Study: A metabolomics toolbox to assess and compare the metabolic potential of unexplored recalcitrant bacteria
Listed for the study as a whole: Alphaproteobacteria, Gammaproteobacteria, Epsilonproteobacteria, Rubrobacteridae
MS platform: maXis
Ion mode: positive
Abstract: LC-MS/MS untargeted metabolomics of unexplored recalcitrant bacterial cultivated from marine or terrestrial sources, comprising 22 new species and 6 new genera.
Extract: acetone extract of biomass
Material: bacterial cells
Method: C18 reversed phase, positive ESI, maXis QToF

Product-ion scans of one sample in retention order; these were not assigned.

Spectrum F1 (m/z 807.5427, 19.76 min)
'807.5427' '100', '551.3030' '2'

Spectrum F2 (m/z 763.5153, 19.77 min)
'763.5167' '100', '507.2769' '1'

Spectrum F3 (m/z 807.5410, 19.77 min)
'807.5421' '100', '551.3026' '2', '552.3054' '1'

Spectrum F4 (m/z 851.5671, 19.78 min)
'851.5680' '100', '595.3287' '2', '596.3317' '1'

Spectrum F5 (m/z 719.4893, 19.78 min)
'719.4905' '100', '463.2510' '1'

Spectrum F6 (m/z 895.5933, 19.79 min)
'895.5945' '100', '639.3551' '2', '640.3578' '1'

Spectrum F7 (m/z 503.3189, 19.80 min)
'503.3181' '100', '283.2633' '12', '284.2663' '2', '133.0858' '2', '89.0598' '2', '177.1125' '1'

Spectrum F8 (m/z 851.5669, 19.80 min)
'851.5682' '100', '595.3284' '2'

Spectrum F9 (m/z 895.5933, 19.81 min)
'895.5947' '100', '639.3544' '2', '640.3577' '1'

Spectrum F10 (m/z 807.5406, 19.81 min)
'807.5424' '100', '551.3023' '1'

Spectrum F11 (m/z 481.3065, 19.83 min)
'481.3048' '100', '283.2631' '12', '89.0597' '2', '284.2664' '2', '133.0858' '2'

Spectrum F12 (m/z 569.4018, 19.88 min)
'569.4037' '100', '283.2633' '1'

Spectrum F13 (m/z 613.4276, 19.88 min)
'613.4293' '100', '613.7715' '2'

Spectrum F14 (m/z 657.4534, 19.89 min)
'657.4556' '100', '375.1980' '1', '447.2190' '1'

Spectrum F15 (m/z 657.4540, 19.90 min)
'657.4571' '100', '375.1985' '1', '447.2188' '1'

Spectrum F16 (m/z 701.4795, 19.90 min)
'701.4820' '100', '419.2249' '1', '491.2461' '1'

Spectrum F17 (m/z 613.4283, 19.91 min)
'613.4290' '100', '613.7692' '2'

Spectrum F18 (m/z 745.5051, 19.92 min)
'745.5059' '100', '463.2507' '2', '535.2712' '1', '549.2873' '1'

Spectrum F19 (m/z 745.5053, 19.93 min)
'745.5070' '100', '463.2505' '2', '535.2714' '1', '549.2869' '1'

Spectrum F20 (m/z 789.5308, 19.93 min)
'789.5327' '100', '507.2763' '3', '579.2978' '2', '593.3130' '1', '580.3014' '1', '508.2804' '1'

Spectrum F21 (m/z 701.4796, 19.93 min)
'701.4811' '100', '419.2246' '1', '491.2444' '1'

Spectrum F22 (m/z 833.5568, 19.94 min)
'833.5591' '100', '551.3027' '3', '623.3236' '2', '637.3390' '1', '552.3062' '1', '199.0937' '1', '507.2762' '1', '243.1206' '1', '287.1460' '1', '624.3265' '1'

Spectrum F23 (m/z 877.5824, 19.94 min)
'877.5845' '100', '595.3287' '3', '667.3499' '2', '681.3659' '1', '596.3316' '1', '875.5687' '1', '551.3017' '1', '199.0941' '1'

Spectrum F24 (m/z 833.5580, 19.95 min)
'833.5589' '100', '551.3036' '3', '623.3240' '2', '637.3403' '1', '552.3069' '1', '507.2770' '1', '199.0940' '1', '624.3286' '1', '243.1207' '1'

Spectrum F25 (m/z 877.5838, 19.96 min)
'877.5846' '100', '595.3292' '3', '667.3494' '2', '681.3665' '1', '596.3325' '1', '287.1462' '1', '199.0942' '1', '875.5676' '1', '668.3532' '1', '551.3025' '1', '243.1206' '1'

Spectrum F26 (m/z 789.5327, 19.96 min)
'789.5338' '100', '507.2774' '2', '579.2985' '2', '593.3146' '1'

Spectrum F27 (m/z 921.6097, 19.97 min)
'921.6114' '100', '639.3553' '3', '711.3765' '2', '640.3591' '1', '725.3909' '1', '595.3290' '1', '243.1203' '1', '199.0939' '1', '919.5956' '1', '712.3806' '1', '287.1465' '1'

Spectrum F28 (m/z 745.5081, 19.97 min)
'745.5063' '100', '463.2505' '1', '535.2713' '1'

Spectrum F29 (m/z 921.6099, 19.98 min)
'921.6107' '100', '639.3549' '4', '711.3757' '2', '640.3583' '1', '725.3910' '1', '595.3292' '1', '199.0943' '1', '712.3780' '1', '287.1471' '1', '243.1203' '1', '271.1515' '1'

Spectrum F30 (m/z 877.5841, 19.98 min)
'877.5855' '100', '595.3295' '3', '667.3508' '2', '596.3324' '1', '681.3655' '1', '199.0947' '1', '551.3041' '1', '243.1205' '1', '875.5695' '1', '668.3529' '1', '287.1466' '1'

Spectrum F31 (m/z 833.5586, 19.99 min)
'833.5587' '100', '551.3032' '2', '623.3241' '1', '831.5422' '1', '637.3393' '1', '552.3063' '1'

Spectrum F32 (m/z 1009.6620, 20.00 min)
'1009.6641' '100', '727.4080' '3', '799.4285' '1', '728.4111' '1', '683.3809' '1', '813.4441' '1'

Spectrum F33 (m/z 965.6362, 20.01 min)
'965.6377' '100', '683.3811' '3', '755.4024' '2', '684.3845' '1', '769.4180' '1', '639.3564' '1', '756.4055' '1', '199.0942' '1', '243.1202' '1', '287.1455' '1'

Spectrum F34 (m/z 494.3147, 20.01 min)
'494.3134' '100', '309.2793' '31', '89.0599' '8', '133.0861' '8', '310.2826' '7', '177.1122' '3', '69.0699' '1', '83.0855' '1', '87.0441' '1', '95.0855' '1', '81.0699' '1', '155.0993' '1', '311.2854' '1', '124.0806' '1', '73.0284' '1', '67.0544' '1', '102.0676' '1', '265.2529' '1', '221.1391' '1'

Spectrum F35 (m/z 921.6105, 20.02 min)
'921.6127' '100', '639.3561' '3', '711.3770' '1', '640.3596' '1', '725.3925' '1', '199.0946' '1', '595.3305' '1'

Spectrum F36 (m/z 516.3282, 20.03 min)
'516.3268' '100', '309.2792' '14', '89.0598' '3', '310.2826' '3', '133.0860' '3', '177.1121' '1'

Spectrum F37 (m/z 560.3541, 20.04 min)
'560.3530' '100', '309.2795' '9', '310.2832' '2', '89.0599' '2', '133.0860' '2', '177.1123' '1'

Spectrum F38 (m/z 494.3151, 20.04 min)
'494.3136' '100', '309.2792' '12', '133.0859' '4', '310.2828' '3', '89.0597' '3', '177.1121' '1', '83.0856' '1', '69.0698' '1', '87.0440' '1'

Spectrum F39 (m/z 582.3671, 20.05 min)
'582.3652' '100', '309.2788' '7', '310.2827' '2', '133.0860' '1', '89.0596' '1', '177.1123' '1'

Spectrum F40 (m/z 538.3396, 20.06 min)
'538.3391' '100', '309.2791' '8', '310.2828' '2', '89.0597' '2', '133.0861' '1', '177.1127' '1'

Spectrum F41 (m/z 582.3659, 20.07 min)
'582.3651' '100', '309.2788' '6', '133.0857' '2', '310.2825' '1', '89.0599' '1', '177.1126' '1', '201.1123' '1'

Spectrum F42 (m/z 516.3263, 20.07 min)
'516.3258' '100', '309.2787' '8', '133.0855' '2', '89.0596' '2', '310.2821' '2', '177.1120' '1'

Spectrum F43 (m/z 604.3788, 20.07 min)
'604.3780' '100', '309.2792' '6', '310.2820' '1', '89.0599' '1', '133.0859' '1', '283.2636' '1', '177.1118' '1'

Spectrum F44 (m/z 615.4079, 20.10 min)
'613.4272' '100', '615.4076' '26', '309.2791' '2'

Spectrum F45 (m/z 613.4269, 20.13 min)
'613.4280' '100', '610.8806' '11', '611.3817' '6', '611.8835' '3', '283.2633' '1', '309.2795' '1'

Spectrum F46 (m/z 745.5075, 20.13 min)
'745.5060' '100', '463.2507' '1'

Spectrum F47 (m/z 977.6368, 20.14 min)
'977.6359' '100', '721.3962' '1', '975.6204' '1', '789.5317' '1'

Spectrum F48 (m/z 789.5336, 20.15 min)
'789.5325' '100', '507.2773' '1', '579.2968' '1'

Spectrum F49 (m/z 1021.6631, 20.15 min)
'1021.6625' '100', '765.4229' '2', '955.5928' '2', '833.5589' '2', '1019.6461' '1', '766.4265' '1', '956.5948' '1', '834.5626' '1'

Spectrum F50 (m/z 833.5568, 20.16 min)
'833.5588' '100', '551.3033' '1', '623.3242' '1', '831.5436' '1'

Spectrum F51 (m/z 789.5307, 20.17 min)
'789.5318' '100', '507.2761' '1'

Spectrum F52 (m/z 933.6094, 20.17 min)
'933.6108' '100', '931.5941' '1', '677.3702' '1', '745.5077' '1'

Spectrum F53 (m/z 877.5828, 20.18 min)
'877.5846' '100', '595.3286' '1', '875.5685' '1', '667.3491' '1'

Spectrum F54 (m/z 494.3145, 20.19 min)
'494.3129' '100', '309.2792' '5', '310.2823' '1', '133.0858' '1', '89.0599' '1', '177.1121' '1'

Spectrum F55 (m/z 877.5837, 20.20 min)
'877.5838' '100', '875.5685' '1', '595.3295' '1', '667.3503' '1'

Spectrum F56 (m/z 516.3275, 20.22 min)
'516.3257' '100', '309.2790' '5', '89.0598' '1', '310.2823' '1', '133.0857' '1'

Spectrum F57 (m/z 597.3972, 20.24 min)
'597.3959' '100', '309.2795' '1'

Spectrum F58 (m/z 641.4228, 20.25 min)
'641.4225' '100', '309.2791' '1'

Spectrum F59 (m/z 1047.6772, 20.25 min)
'1047.6787' '100', '765.4228' '3', '859.5743' '2', '1045.6621' '2', '766.4266' '1', '860.5776' '1', '837.4446' '1', '309.2785' '1', '577.3185' '1'

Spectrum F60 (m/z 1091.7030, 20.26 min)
'1091.7043' '100', '809.4484' '4', '903.6000' '3', '1089.6896' '3', '904.6024' '2', '810.4528' '2', '1025.6349' '1', '881.4715' '1', '1026.6360' '1', '811.4594' '1', '621.3448' '1'
